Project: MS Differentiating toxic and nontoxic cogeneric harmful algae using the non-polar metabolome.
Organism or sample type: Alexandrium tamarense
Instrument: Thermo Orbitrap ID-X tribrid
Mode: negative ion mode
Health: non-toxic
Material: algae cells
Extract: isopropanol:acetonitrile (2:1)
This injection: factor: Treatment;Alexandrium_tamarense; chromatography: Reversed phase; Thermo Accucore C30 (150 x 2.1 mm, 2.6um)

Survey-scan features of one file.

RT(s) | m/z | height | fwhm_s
167 | 898.573 | 1.3e5 | 8
167 | 671.428 | 1.2e5 | 5
167 | 694.490 | 9.5e4 | 9
168 | 682.526 | 4.4e5 | 5
168 | 877.588 | 3.8e5 | 7
168 | 405.017 | 1.0e5 | 8
168 | 273.187 | 1.0e5 | 8
168 | 1265.983 | 9.5e4 | 8
168 | 869.483 | 8.9e4 | 3
168 | 791.455 | 7.5e4 | 3
168 | 666.495 | 3.7e5 | 4
168 | 924.585 | 2.8e5 | 3
168 | 457.402 | 2.8e5 | 4
168 | 839.459 | 2.6e5 | 5
168 | 1645.918 | 2.0e5 | 5
168 | 1013.548 | 1.4e5 | 4
168 | 1069.536 | 1.4e5 | 4
168 | 373.010 | 1.2e5 | 8
168 | 852.568 | 1.0e5 | 6
168 | 835.466 | 1.0e5 | 4
168 | 836.470 | 9.9e4 | 3
168 | 308.998 | 9.5e4 | 3
169 | 800.533 | 2.5e5 | 3
169 | 541.412 | 2.0e5 | 3
169 | 850.548 | 1.6e5 | 2
169 | 523.474 | 1.3e5 | 2
169 | 683.474 | 1.2e5 | 3
169 | 702.479 | 1.1e5 | 3
169 | 733.490 | 1.1e5 | 9
169 | 689.463 | 1.0e5 | 2
169 | 848.525 | 9.3e4 | 2
169 | 455.014 | 8.9e4 | 3
169 | 419.032 | 8.4e4 | 2
170 | 961.606 | 4.0e5 | 3
170 | 855.595 | 3.1e5 | 4
170 | 947.578 | 3.0e5 | 4
170 | 299.099 | 2.5e5 | 4
170 | 881.575 | 2.1e5 | 3
170 | 869.611 | 2.0e5 | 3
170 | 831.526 | 1.5e5 | 2
170 | 673.407 | 1.4e5 | 5
170 | 918.632 | 1.3e5 | 2
170 | 878.591 | 1.2e5 | 2
170 | 871.522 | 1.2e5 | 3
170 | 744.453 | 9.6e4 | 3
170 | 327.233 | 9.0e4 | 3
170 | 259.002 | 8.6e4 | 3
170 | 345.104 | 8.0e4 | 4
170 | 731.474 | 7.7e4 | 3
170 | 1770.024 | 3.8e5 | 6
170 | 723.423 | 1.8e5 | 2
170 | 805.525 | 1.3e5 | 3
171 | 967.665 | 1.4e5 | 3
171 | 655.396 | 1.3e5 | 8
171 | 1269.768 | 9.6e4 | 3
171 | 957.558 | 3.6e5 | 6
171 | 931.689 | 3.3e5 | 6
171 | 641.417 | 3.0e5 | 4
171 | 767.460 | 1.7e5 | 3
171 | 1569.961 | 1.6e5 | 2
171 | 1117.542 | 1.2e5 | 7
172 | 806.916 | 3.3e5 | 4
172 | 994.540 | 3.0e5 | 4
172 | 821.138 | 1.8e5 | 4
172 | 1726.040 | 4.5e5 | 3
172 | 173.435 | 4.4e5 | 5
172 | 806.452 | 3.9e5 | 5
172 | 1535.956 | 3.8e5 | 3
172 | 788.486 | 3.3e5 | 3
172 | 590.446 | 3.1e5 | 4
172 | 820.124 | 3.1e5 | 4
172 | 1916.123 | 3.1e5 | 3
172 | 1571.934 | 2.0e5 | 4
172 | 800.883 | 1.8e5 | 4
172 | 826.376 | 1.7e5 | 3
172 | 203.497 | 1.5e5 | 4
172 | 807.908 | 1.5e5 | 4
172 | 668.511 | 1.2e5 | 4
173 | 723.436 | 3.8e5 | 4
173 | 275.202 | 1.8e5 | 3
173 | 958.548 | 1.8e5 | 6
173 | 993.536 | 4.6e5 | 6
173 | 911.586 | 4.0e5 | 3
173 | 841.474 | 3.1e5 | 5
173 | 958.562 | 2.8e5 | 3
173 | 663.365 | 2.7e5 | 3
173 | 682.490 | 2.6e5 | 4
173 | 767.465 | 2.2e5 | 3
173 | 995.533 | 1.8e5 | 6
173 | 1850.909 | 1.3e5 | 3
173 | 762.517 | 1.2e5 | 4
174 | 839.564 | 3.6e5 | 5
174 | 1072.555 | 3.2e5 | 8
174 | 925.463 | 2.9e5 | 5
174 | 724.501 | 2.4e5 | 2
174 | 910.496 | 2.1e5 | 4
174 | 727.454 | 1.5e5 | 7
174 | 505.333 | 1.4e5 | 4
174 | 695.427 | 1.2e5 | 5
174 | 855.491 | 1.1e5 | 6
